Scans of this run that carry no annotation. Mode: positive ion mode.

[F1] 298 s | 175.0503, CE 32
56.9652 3.41%; 82.9419 6.23%; 84.9597 13.84%; 98.9595 13.37%; 100.9525 3.18%; 100.9912 6.55%;
104.0495 22.72%; 114.9680 2.46%; 118.9645 6.22%; 128.9847 4.70%; 132.9790 10.35%; 142.9511 4.30%;
143.0006 3.45%; 146.9956 9.36%; 147.9583 2.42%; 156.9787 2.38%; 158.9920 4.70%; 160.9604 4.14%;
161.0103 100.00%; 161.9793 2.64%; 165.0072 6.07%

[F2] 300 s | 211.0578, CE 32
59.9564 0.56%; 70.0656 0.58%; 80.9474 0.79%; 84.9590 0.89%; 134.9945 0.72%; 152.9303 0.90%;
166.9501 0.64%; 178.9857 0.94%; 183.1488 0.82%; 196.9186 3.21%; 211.0574 100.00%

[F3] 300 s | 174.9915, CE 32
56.9653 2.67%; 82.9418 7.15%; 84.9597 12.63%; 98.9597 13.46%; 100.9528 4.12%; 100.9909 6.96%;
104.0494 2.47%; 114.9682 2.59%; 118.9638 6.99%; 128.9850 4.68%; 132.9788 9.09%; 142.9483 3.42%;
143.0005 3.07%; 146.9953 9.34%; 158.9910 4.86%; 160.9597 3.08%; 161.0103 100.00%; 161.9825 2.40%;
165.0068 5.29%; 174.9897 2.79%

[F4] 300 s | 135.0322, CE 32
58.9430 4.72%; 73.0651 2.04%; 84.9597 100.00%; 87.1000 11.40%; 88.9531 2.35%; 91.9405 7.17%;
92.9484 3.38%; 93.0703 2.09%; 102.9704 3.78%; 104.9481 8.44%; 106.9642 5.46%; 107.0496 4.56%;
107.0857 5.54%

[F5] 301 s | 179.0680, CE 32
56.9425 9.44%; 56.9651 11.56%; 72.9373 20.76%; 74.9528 11.24%; 84.9598 100.00%; 88.9317 6.25%;
88.9686 5.53%; 90.9477 22.61%; 102.9468 5.80%; 102.9706 15.05%; 103.9390 5.85%; 104.9484 5.62%;
104.9633 21.33%; 104.9839 9.55%; 115.0069 12.02%; 116.9625 13.09%; 118.9427 27.03%; 122.9737 6.61%;
132.9583 36.74%; 132.9793 22.45%; 133.0164 31.64%; 136.9529 12.29%; 146.9710 5.30%; 150.9687 13.57%;
151.0277 9.56%; 161.0124 75.44%; 164.9484 5.40%; 179.0664 40.16%

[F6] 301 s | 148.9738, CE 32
60.9710 7.45%; 84.9597 100.00%; 93.0123 8.08%; 105.9337 6.74%; 106.9918 24.82%; 111.0241 25.67%;
121.0099 8.78%; 121.0289 29.29%; 139.0188 7.83%

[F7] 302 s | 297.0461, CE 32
73.0468 20.34%; 91.0567 10.10%; 208.8832 2.98%; 225.0412 12.83%; 248.9896 5.07%; 251.0077 2.66%;
265.0199 32.35%; 266.9956 29.83%; 281.0509 80.96%; 281.1219 3.20%; 283.0306 100.00%; 285.0448 6.60%;
297.0448 66.94%

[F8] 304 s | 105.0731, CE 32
53.0391 2.39%; 55.9347 4.75%; 56.9425 10.41%; 58.9427 2.74%; 59.0686 2.20%; 60.0811 2.33%;
61.0844 2.89%; 72.9372 100.00%; 73.0471 14.20%; 74.9526 2.96%; 79.0541 2.55%; 86.9531 8.28%;
88.9316 3.56%; 90.9478 36.30%; 91.0573 13.65%; 102.9477 10.27%; 105.0698 12.04%

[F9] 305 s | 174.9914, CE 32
56.9652 3.62%; 82.9418 6.15%; 84.9443 2.06%; 84.9599 12.87%; 98.9596 15.43%; 100.9527 3.45%;
100.9910 5.78%; 114.9687 2.74%; 118.9634 7.48%; 128.9843 4.96%; 132.9788 9.67%; 142.9497 3.94%;
142.9984 4.06%; 146.9947 9.48%; 158.9909 4.44%; 160.9609 3.42%; 161.0103 100.00%; 161.9811 2.61%;
165.0070 6.02%

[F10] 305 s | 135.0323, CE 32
58.9428 4.62%; 84.9598 100.00%; 86.0966 2.92%; 87.1002 11.74%; 88.9532 2.25%; 91.9401 5.28%;
92.9485 2.51%; 102.9697 3.10%; 104.9483 8.37%; 106.9631 5.88%; 107.0486 3.02%; 107.0854 3.18%;
120.9440 2.12%

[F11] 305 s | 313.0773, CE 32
91.0542 16.72%; 149.0241 8.86%; 195.0513 2.08%; 265.0205 6.13%; 266.9948 3.97%; 281.0525 20.70%;
283.0300 15.72%; 297.0484 4.01%; 299.0618 100.00%

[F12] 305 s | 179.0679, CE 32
56.9426 6.77%; 56.9651 8.89%; 72.9369 19.78%; 74.9528 10.76%; 84.9597 100.00%; 88.9321 6.87%;
88.9691 3.91%; 90.9478 21.07%; 102.9702 15.69%; 104.9635 20.64%; 104.9843 9.50%; 115.0066 12.66%;
116.9637 9.82%; 118.9429 25.90%; 132.9586 31.49%; 132.9793 14.23%; 133.0165 30.47%; 134.9950 4.44%;
136.9528 12.79%; 146.9719 4.77%; 150.9686 14.10%; 151.0275 8.64%; 159.0116 4.09%; 160.9526 5.19%;
161.0121 67.48%; 163.0026 4.30%; 164.9508 3.91%; 179.0665 34.67%

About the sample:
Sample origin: Homo sapiens
Acquired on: Thermo Q Exactive HF-X Orbitrap
Study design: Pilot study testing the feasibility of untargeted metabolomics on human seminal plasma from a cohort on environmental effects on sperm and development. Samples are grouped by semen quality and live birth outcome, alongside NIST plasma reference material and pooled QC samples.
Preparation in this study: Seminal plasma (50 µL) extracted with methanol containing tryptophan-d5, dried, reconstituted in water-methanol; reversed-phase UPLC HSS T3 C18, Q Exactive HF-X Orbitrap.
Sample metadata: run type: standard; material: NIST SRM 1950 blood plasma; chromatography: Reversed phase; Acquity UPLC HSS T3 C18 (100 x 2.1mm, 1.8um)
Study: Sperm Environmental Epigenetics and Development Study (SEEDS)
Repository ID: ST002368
